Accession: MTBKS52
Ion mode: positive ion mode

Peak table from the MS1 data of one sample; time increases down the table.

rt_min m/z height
16.13 748.703 1.4e1
16.13 652.605 4.0e1
16.13 522.461 3.5e1
16.13 546.462 2.9e1
16.13 586.483 2.5e1
16.13 182.961 2.2e1
16.13 567.327 1.2e1
16.14 646.574 4.9e1
16.14 600.502 3.0e1
16.14 575.485 2.7e1
16.14 115.966 1.0e1
16.15 658.563 4.8e1
16.15 574.494 4.1e1
16.15 498.466 3.4e1
16.15 686.592 3.0e1
16.15 684.576 2.2e1
16.15 671.564 2.2e1
16.15 599.362 1.8e1
16.16 554.511 5.8e1
16.16 595.539 4.7e1
16.16 629.537 3.5e1
16.16 534.459 3.4e1
16.16 532.445 2.9e1
16.16 471.294 2.5e1
16.16 111.525 2.4e1
16.16 714.615 2.4e1
16.16 544.455 2.1e1
16.16 514.494 1.9e1
16.16 485.295 1.4e1
16.16 414.249 1.2e1
16.16 301.130 1.2e1
16.17 610.578 5.6e1
16.17 644.548 4.5e1
16.17 603.507 3.0e1
16.17 563.485 2.6e1
16.17 615.515 2.2e1
16.17 482.427 2.0e1
16.18 646.561 5.4e1
16.18 660.581 4.9e1
16.18 605.535 4.2e1
16.18 158.963 3.1e1
16.18 577.508 2.5e1
16.18 436.329 1.3e1
16.19 656.552 3.1e1
16.19 601.496 2.3e1
16.19 112.091 2.0e1
16.19 782.505 1.8e1
16.19 537.484 2.6e1
16.19 670.571 2.5e1
16.19 718.656 2.3e1
16.19 518.446 1.5e1
16.19 100.013 8.1e0
16.20 676.613 4.5e1
16.20 692.635 4.2e1
16.20 642.543 3.9e1
16.20 589.501 3.7e1
16.20 609.577 3.0e1
16.20 496.456 2.7e1
16.20 561.464 2.6e1
16.20 687.575 2.1e1
16.20 500.484 2.1e1
16.20 129.989 2.1e1
16.20 105.964 1.0e1
16.20 185.108 1.0e1
16.21 595.553 3.8e1
16.21 510.463 3.4e1
16.21 555.520 2.6e1
16.21 243.880 2.0e1
16.21 136.023 1.5e1
16.21 504.415 1.4e1
16.22 593.542 4.7e1
16.22 524.485 4.2e1
16.22 337.307 4.1e1
16.22 658.574 3.9e1
16.22 319.285 3.5e1
16.22 702.619 2.9e1
16.22 229.133 2.9e1
16.22 577.502 2.7e1
16.22 182.191 2.3e1
16.23 649.585 4.5e1
16.23 609.555 4.0e1
16.23 635.588 3.0e1
16.23 587.505 1.9e1
16.24 672.594 3.8e1
16.24 146.981 3.0e1
16.24 684.579 2.7e1
16.24 338.321 2.2e1
16.24 733.630 1.0e1
16.24 538.486 5.5e1
16.24 532.441 2.8e1
16.24 158.967 2.5e1
16.24 598.578 2.4e1
16.24 675.589 2.1e1
16.24 173.079 1.0e1
16.25 616.527 5.1e1
16.25 688.618 3.8e1
16.25 551.494 2.8e1
16.25 528.489 2.6e1
16.25 758.517 1.9e1
16.25 927.166 1.8e1
